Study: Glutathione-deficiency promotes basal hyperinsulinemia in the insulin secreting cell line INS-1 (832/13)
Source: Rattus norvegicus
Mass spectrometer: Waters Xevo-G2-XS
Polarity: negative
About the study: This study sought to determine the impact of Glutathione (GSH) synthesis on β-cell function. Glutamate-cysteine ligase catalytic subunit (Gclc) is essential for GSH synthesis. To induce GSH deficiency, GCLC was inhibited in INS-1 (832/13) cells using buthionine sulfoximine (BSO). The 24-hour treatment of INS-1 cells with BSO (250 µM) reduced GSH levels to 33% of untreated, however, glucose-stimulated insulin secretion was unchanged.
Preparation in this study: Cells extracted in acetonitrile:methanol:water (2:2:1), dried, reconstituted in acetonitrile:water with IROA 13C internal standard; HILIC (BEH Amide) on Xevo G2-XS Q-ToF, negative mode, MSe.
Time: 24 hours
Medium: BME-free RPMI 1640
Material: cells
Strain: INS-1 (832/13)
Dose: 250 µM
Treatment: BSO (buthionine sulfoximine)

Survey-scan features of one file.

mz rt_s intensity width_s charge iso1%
469.528 309 9.6e4 17 - -
388.028 309 6.0e5 19 - -
471.033 310 1.2e5 18 - -
1194.047 311 8.4e4 15 - -
715.042 311 1.1e7 16 1 16
879.047 311 3.9e6 15 1 18
634.040 311 1.5e6 16 1 20
798.047 311 9.6e5 15 1 25
470.033 311 7.7e5 18 - -
715.311 311 6.5e5 15 1 1
962.055 311 5.8e5 14 - -
797.560 311 8.2e4 14 - -
551.034 312 9.8e6 17 1 11
551.270 312 5.5e5 17 1 3
387.387 312 1.8e5 19 - -
633.615 312 1.4e5 15 - -
715.655 312 1.3e5 15 - -
1044.058 312 4.5e5 13 1 27
1125.057 313 1.6e6 13 1 21
715.530 313 2.0e5 16 - -
963.057 313 1.6e5 14 - -
633.036 313 1.0e7 17 - -
387.026 313 7.9e6 19 - -
797.042 313 6.4e6 15 - -
305.023 313 5.5e6 20 - -
961.051 313 3.2e6 14 - -
1043.055 313 2.2e6 13 - -
633.287 313 6.1e5 16 - -
797.327 313 2.7e5 15 - -
551.462 313 2.0e5 17 - -
1043.379 313 8.1e4 11 - -
879.345 313 1.8e5 14 - -
881.052 313 1.7e5 15 1 13
961.363 313 1.3e5 12 - -
469.248 314 4.5e5 18 - -
633.499 314 2.0e5 16 - -
469.426 314 1.9e5 18 - -
469.030 314 8.8e6 18 - -
985.011 315 4.7e5 19 1 19
1067.015 315 4.6e5 18 - -
903.007 315 4.8e5 19 1 15
821.004 315 4.2e5 20 1 15
739.002 316 3.7e5 4 1 13
656.996 316 2.6e5 4 1 11
141.016 316 2.2e6 23 1 3
806.987 316 1.4e5 4 1 15
724.986 316 1.2e5 4 1 13
574.995 316 1.4e5 4 1 10
642.980 316 7.3e4 5 1 13
241.013 317 7.9e4 3 1 6
281.106 320 8.8e4 3 1 13
237.090 325 4.0e5 5 1 7
118.049 330 3.0e5 3 1 3
200.053 330 1.2e5 4 1 6
241.009 330 8.6e4 3 1 6
259.090 330 6.4e5 3 1 7
245.044 332 1.5e6 2 1 5
196.028 333 1.5e5 4 1 5
124.006 333 1.0e5 4 1 3
286.061 334 1.9e6 4 1 8
172.035 335 9.9e4 3 2 12
367.061 335 8.8e4 3 1 11
195.052 338 1.6e6 4 1 5
216.097 340 1.5e5 3 - -
595.110 345 3.8e5 2 1 14
286.061 345 2.8e6 3 1 11
166.017 345 1.1e6 3 1 4
193.063 347 1.1e5 3 1 6
145.063 351 2.9e6 6 1 8
313.113 351 2.6e6 7 1 10
127.051 351 1.3e6 3 - -
128.036 351 2.9e5 3 1 4
265.083 351 2.8e5 2 1 10
109.039 351 1.2e5 3 1 4
272.086 353 7.9e4 5 1 8
299.096 355 1.1e5 3 1 9
322.111 356 7.5e4 3 1 12
154.060 357 1.0e5 8 1 6
358.123 357 7.5e4 2 1 13
308.098 358 7.5e4 3 1 12
190.071 359 7.7e4 5 1 7
122.072 359 1.3e5 3 1 6
313.113 360 1.6e5 2 1 9
272.086 361 1.7e5 2 1 8
423.165 361 1.3e5 3 1 14
402.163 361 7.9e4 3 1 12
316.116 362 1.6e6 3 1 8
302.099 362 3.1e5 3 1 8
428.108 362 1.5e5 2 1 8
361.137 362 9.4e4 3 1 11
242.082 362 2.8e6 2 1 9
256.096 362 1.5e5 3 1 7
171.006 362 1.1e5 3 1 3
280.105 363 8.7e5 4 1 10
160.060 363 3.1e5 4 1 5
195.050 363 8.4e4 4 1 7
419.182 366 8.8e4 3 1 13
179.054 369 2.6e5 3 1 5
237.090 369 9.9e4 6 1 8
378.151 370 1.1e5 3 1 13
658.198 370 8.0e4 2 1 18
214.049 372 2.8e6 4 1 6
925.162 372 9.4e4 3 1 19
688.124 372 9.0e4 3 1 13
451.087 372 5.1e5 4 1 8
567.201 377 7.7e4 3 - -
568.204 377 1.4e5 3 1 7
590.242 378 7.7e4 4 - -
353.150 378 1.9e5 3 1 2
416.144 378 1.7e5 3 - -
499.217 378 1.1e5 3 - -
389.126 378 1.1e5 3 - -
591.247 378 1.0e5 3 1 11
352.146 378 9.9e4 3 - -
415.142 378 8.5e4 3 - -
413.171 379 4.0e5 3 - -
412.166 379 2.0e5 3 - -
145.061 379 1.6e5 7 - -
217.082 379 1.3e5 7 1 7
399.154 379 7.4e4 3 - -
266.087 379 1.4e5 4 - -
288.091 382 5.6e5 3 1 9
287.094 382 1.0e5 2 - -
237.090 382 9.0e4 14 1 8
146.048 382 3.7e6 3 - -
128.034 382 2.1e6 3 1 4
102.055 382 8.8e5 3 1 3
147.048 382 3.7e5 3 - -
146.272 382 9.9e4 2 - -
315.083 383 3.3e5 3 1 13
445.157 383 1.0e6 3 1 14
308.102 383 8.4e5 2 1 9
188.058 383 2.1e5 2 1 6
264.110 383 9.3e4 3 - -
170.046 383 7.7e4 2 1 7
307.114 384 1.6e6 3 - -
187.071 384 5.1e5 3 - -
399.109 384 7.6e4 2 1 13
231.063 385 6.6e5 2 - -
257.077 387 7.6e4 2 1 11
261.071 388 4.2e5 3 1 8
294.082 388 8.4e4 3 1 10
132.030 388 2.2e6 4 1 4
88.039 388 2.5e5 3 1 3
287.049 388 1.9e5 3 1 7
531.241 388 1.0e5 3 1 20
243.061 390 9.9e4 2 - -
387.044 390 1.3e5 2 1 14
376.102 392 1.4e6 5 1 9
308.992 392 1.2e5 2 1 11
133.014 392 8.0e5 5 1 3
115.002 392 2.2e5 5 1 3
275.022 392 7.3e4 2 1 8
256.060 394 7.5e4 3 1 7
463.174 398 7.7e4 2 1 15
290.088 401 1.5e5 4 1 10
308.099 401 1.2e6 4 1 9
146.045 401 1.1e5 4 1 5
132.029 408 9.3e4 3 - -
294.082 412 2.2e5 4 1 9
412.032 413 9.2e4 2 1 11
346.056 413 2.2e5 3 1 9
463.174 416 2.4e5 2 1 13
239.017 417 1.0e5 3 1 7
440.133 418 8.8e5 2 1 19
477.190 418 1.1e5 1 1 15
538.100 419 9.7e4 1 1 18
174.935 419 2.5e5 3 1 4
540.054 420 1.4e6 3 1 14
558.065 420 4.4e5 2 1 11
638.021 420 1.4e5 2 1 14
540.287 420 7.9e4 3 1 5
96.960 420 1.8e6 4 - -
194.928 420 3.5e5 3 - -
98.956 420 1.2e5 3 - -
282.030 421 1.7e5 2 1 8
606.080 422 5.5e6 6 - -
606.444 422 2.1e5 1 - -
302.534 422 3.3e5 3 1 4
563.068 422 8.0e4 3 1 14
607.079 423 3.0e6 4 1 29
606.323 423 1.4e6 4 - -
684.051 423 3.9e5 3 1 16
607.811 423 1.2e5 3 - -
402.996 423 1.2e6 3 1 7
300.039 423 9.5e5 3 1 7
628.058 423 2.2e5 3 1 12
607.655 423 1.5e5 3 - -
607.536 423 1.4e5 3 - -
606.640 423 2.9e5 4 - -
503.119 423 1.3e5 2 1 14
238.891 424 1.3e6 2 - -
420.995 426 1.5e6 2 1 7
323.030 426 1.3e6 4 1 8
647.068 426 7.8e5 3 1 14
291.084 427 2.4e5 2 1 8
428.027 428 2.2e5 2 1 10
420.995 428 2.9e5 1 - -
585.075 428 1.5e5 2 1 12
254.914 429 8.0e4 8 - -
414.846 429 2.3e6 3 - -
194.946 429 2.4e5 6 - -
280.849 429 1.5e5 3 - -
415.051 429 1.1e5 3 - -
634.746 429 8.3e4 2 1 8
416.846 429 7.7e4 3 - -
176.936 430 2.1e6 5 1 0
600.313 430 3.8e5 2 1 23
334.880 430 3.0e5 4 - -
298.859 430 2.6e5 3 - -
278.948 430 1.7e5 4 1 6
78.959 430 1.1e6 6 - -
236.901 430 3.3e5 6 - -
316.870 430 3.2e5 3 - -
158.924 431 4.0e5 4 1 0
322.045 431 9.6e4 2 - -
613.138 431 6.4e5 3 1 15
401.013 431 2.2e5 3 1 10
256.903 431 9.1e4 2 - -
388.064 431 8.8e4 3 1 11
260.939 432 1.3e5 3 1 6
565.047 435 1.4e6 6 1 12
402.996 435 8.6e5 3 1 6
140.011 438 1.3e5 3 1 4
291.084 439 1.1e6 3 1 8
604.059 439 2.3e5 5 1 14
303.082 439 2.2e5 2 1 9
351.105 440 1.9e5 2 1 11
259.024 443 1.5e5 4 1 6
322.045 443 8.6e4 3 - -
399.923 444 8.3e4 3 1 4
606.075 444 2.0e5 9 1 13
588.075 445 2.2e5 2 1 14
572.082 445 1.1e5 2 1 15
426.025 445 3.8e6 3 1 18
426.229 445 3.4e5 3 1 14
408.010 445 1.4e5 3 1 9
572.077 445 9.2e4 3 1 19
168.042 447 6.6e5 4 1 3
242.079 448 2.4e5 4 1 6
294.082 448 1.7e5 7 1 9
449.151 448 8.6e4 2 - -
762.367 453 2.0e5 2 1 30
261.071 453 5.3e5 2 - -
302.064 453 7.4e4 3 - -
173.008 454 7.9e4 9 1 6
191.020 455 1.7e6 12 1 5
111.008 456 2.8e5 12 1 4
191.159 456 8.7e4 12 - -
403.198 458 1.0e5 3 1 7
402.996 459 1.9e6 3 1 7
890.437 460 1.4e5 2 3 155
1072.514 464 9.4e4 2 2 120
425.080 465 4.7e5 2 - -
259.024 465 1.4e5 2 - -
480.981 466 5.9e5 2 1 7
495.955 466 2.9e5 2 1 8
944.456 466 1.1e5 2 3 159
371.928 466 1.2e5 3 1 5
505.995 467 5.1e6 5 - -
426.022 467 8.1e5 4 1 8
506.216 467 6.5e5 4 - -
408.012 467 2.0e5 4 1 9
852.743 467 1.9e5 2 3 146
506.508 467 1.8e5 4 - -
527.969 467 1.7e5 6 1 10
352.923 467 1.2e5 3 1 5
587.980 467 8.7e4 4 1 21
516.972 467 8.0e4 3 1 22
507.619 467 8.0e4 3 - -
1012.989 467 7.5e4 3 1 21
506.992 467 1.4e6 4 1 16
506.328 467 1.9e5 4 - -
238.891 467 1.7e5 4 - -
507.485 467 1.6e5 3 - -
507.329 467 1.2e5 3 - -
507.213 467 7.4e4 4 - -
829.064 468 1.2e5 2 3 145
338.988 469 6.5e5 3 1 4
423.124 469 1.3e5 3 - -
1084.875 469 9.6e4 2 3 200
579.028 469 2.8e6 2 1 17
579.269 469 1.9e5 2 - -
906.762 471 1.7e5 2 3 161
442.018 471 8.1e4 2 1 10
131.081 471 2.0e5 4 1 5
883.083 471 1.6e5 2 3 141
173.104 472 3.8e5 4 1 5
302.053 472 3.2e6 3 1 13
320.064 472 2.1e6 2 1 10
240.050 472 1.1e6 2 1 8
110.024 472 2.0e5 2 - -
284.042 472 1.4e5 2 1 10
447.943 472 8.3e4 2 1 9
302.372 472 7.4e4 3 1 16
328.047 473 1.1e5 4 1 9
1137.037 473 1.2e5 2 2 129
757.683 473 8.1e4 2 3 128
1187.561 474 3.7e5 2 2 132
791.370 474 2.7e5 2 3 132
442.051 474 1.1e5 2 2 28
502.989 475 8.6e4 4 - -
313.924 475 7.5e4 2 - -
238.891 476 1.3e5 2 - -
482.966 476 4.5e6 3 - -
483.964 476 9.9e5 2 1 23
483.180 476 6.4e5 2 - -
402.996 476 5.4e5 3 1 7
384.985 476 1.9e5 2 1 7
483.292 476 1.8e5 2 - -
483.468 476 1.6e5 3 - -
845.386 476 1.4e5 2 3 141
464.951 476 1.2e5 2 - -
524.916 476 1.1e5 2 1 11
256.903 476 8.3e4 3 - -
484.382 476 8.0e4 2 - -
484.556 476 7.3e4 2 - -
503.973 476 3.0e5 4 - -
620.022 477 1.4e5 2 1 13
298.912 478 3.5e5 2 1 2
611.147 479 1.5e5 2 1 21
307.152 480 1.8e5 3 - -
145.098 481 1.7e6 3 1 5
481.979 481 6.4e5 2 - -
480.945 481 9.5e4 3 - -
294.082 481 7.7e4 13 1 10
449.106 482 1.2e6 2 1 13
431.095 482 9.8e4 2 1 14
521.983 483 4.5e5 2 1 7
352.969 483 1.2e5 2 1 6
136.963 485 3.5e5 3 1 1
191.020 500 3.2e5 28 1 5
232.925 560 7.8e4 31 - -
172.958 572 2.4e5 54 - -
232.925 573 9.8e4 4 - -
154.946 573 8.2e4 57 - -
339.200 582 4.4e5 9 1 16
311.170 582 1.2e5 10 1 15
325.184 583 9.7e5 10 1 18
255.232 585 3.3e5 11 - -
94.980 604 5.0e5 31 - -
119.015 604 1.1e5 34 - -
76.969 605 2.0e5 28 - -
172.958 605 1.7e5 16 - -
196.992 605 1.1e5 18 1 11
237.090 619 7.6e4 55 - -
